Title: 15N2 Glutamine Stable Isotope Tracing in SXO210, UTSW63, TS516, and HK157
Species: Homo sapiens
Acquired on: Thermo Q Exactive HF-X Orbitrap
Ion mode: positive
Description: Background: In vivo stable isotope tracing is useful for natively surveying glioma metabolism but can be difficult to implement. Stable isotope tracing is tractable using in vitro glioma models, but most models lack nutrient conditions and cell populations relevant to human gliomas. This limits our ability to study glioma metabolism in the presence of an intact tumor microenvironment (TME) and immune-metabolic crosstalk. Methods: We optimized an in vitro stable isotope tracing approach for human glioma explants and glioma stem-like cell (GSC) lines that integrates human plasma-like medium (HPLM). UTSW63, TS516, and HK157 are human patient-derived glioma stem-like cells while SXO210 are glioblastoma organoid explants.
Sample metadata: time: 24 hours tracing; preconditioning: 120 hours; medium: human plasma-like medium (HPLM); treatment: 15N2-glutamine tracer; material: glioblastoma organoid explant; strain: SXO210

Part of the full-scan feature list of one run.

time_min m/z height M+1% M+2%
6.18 267.071 1.0e5 - -
6.20 104.107 1.4e6 - -
6.20 90.091 1.2e6 - -
6.20 124.087 1.0e6 - -
6.20 113.047 5.4e5 - -
6.20 245.089 1.7e5 - -
6.20 282.048 7.7e4 - -
6.20 205.998 5.9e4 - -
6.20 195.122 5.3e4 - -
6.22 144.928 1.6e6 - -
6.22 128.954 1.2e6 - -
6.22 144.982 4.3e5 - -
6.22 154.005 1.7e5 - -
6.22 150.058 1.2e5 - -
6.22 212.104 7.2e4 - -
6.28 146.060 1.0e5 - -
6.28 249.061 1.0e5 - -
6.28 206.140 7.8e4 - -
6.28 430.091 6.5e4 - -
6.28 265.034 6.5e4 - -
6.28 163.969 5.7e4 - -
6.28 144.081 5.4e4 - -
6.28 170.096 5.3e4 - -
6.28 159.091 4.5e4 - -
6.30 198.160 1.3e5 - -
6.32 88.076 1.2e6 - -
6.32 133.032 2.9e5 - -
6.32 271.143 1.3e5 - -
6.32 85.076 6.0e4 - -
6.32 152.054 5.0e4 - -
6.34 135.003 1.3e5 - -
6.34 104.053 8.4e4 - -
6.34 151.055 6.0e4 - -
6.34 151.061 5.7e4 - -
6.34 178.143 5.0e4 - -
6.34 212.099 4.4e4 - -
6.36 171.149 1.4e6 - -
6.36 181.034 4.7e4 - -
6.36 150.976 4.5e4 - -
6.38 129.102 1.5e6 - -
6.38 181.032 6.2e4 - -
6.42 144.982 5.7e5 - -
6.42 104.992 5.3e5 - -
6.44 86.097 1.1e6 - -
6.44 124.087 8.0e5 - -
6.44 104.107 6.3e5 - -
6.44 113.107 3.6e5 - -
6.44 112.099 9.4e4 - -
6.46 132.102 2.3e5 - -
6.49 225.206 5.2e4 - -
6.49 99.092 4.6e4 - -
6.51 304.299 3.3e5 - -
6.53 122.547 4.3e4 - -
6.55 116.071 1.2e6 - -
6.57 124.087 5.5e5 - -
6.57 74.085 7.1e4 - -
6.57 195.121 4.9e4 - -
6.57 91.095 4.3e4 - -
6.59 111.039 6.1e4 - -
6.61 105.042 4.2e5 - -
6.63 78.956 4.7e5 - -
6.63 353.116 2.1e5 - -
6.63 372.100 8.9e4 - -
6.63 419.314 8.8e4 38 -
6.63 311.134 7.5e4 - -
6.63 382.043 7.1e4 - -
6.63 162.050 6.9e4 - -
6.63 316.080 5.3e4 - -
6.63 177.987 4.7e4 - -
6.65 88.076 1.4e6 - -
6.65 104.992 6.1e5 - -
6.65 234.076 5.3e5 - -
6.65 171.112 5.0e5 - -
6.65 160.034 2.5e5 - -
6.65 464.142 1.8e5 - -
6.65 120.966 1.5e5 - -
6.65 80.049 1.3e5 - -
6.65 147.076 1.2e5 - -
6.65 255.065 1.2e5 - -
6.65 224.128 1.1e5 - -
6.65 282.119 1.1e5 - -
6.65 279.093 9.9e4 - -
6.65 241.049 9.7e4 - -
6.65 123.084 8.6e4 - -
6.65 216.000 8.5e4 - -
6.65 214.038 7.9e4 - -
6.65 277.047 7.9e4 - -
6.65 246.205 7.8e4 - -
6.65 213.123 7.8e4 - -
6.65 132.138 7.5e4 - -
6.65 225.205 5.6e4 - -
6.65 176.139 5.5e4 - -
6.65 300.468 5.3e4 - -
6.65 114.111 5.3e4 - -
6.65 300.277 5.3e4 - -
6.65 162.014 5.2e4 - -
6.65 246.997 5.1e4 - -
6.65 428.412 4.7e4 - -
6.65 404.175 4.5e4 - -
6.67 90.091 1.5e6 - -
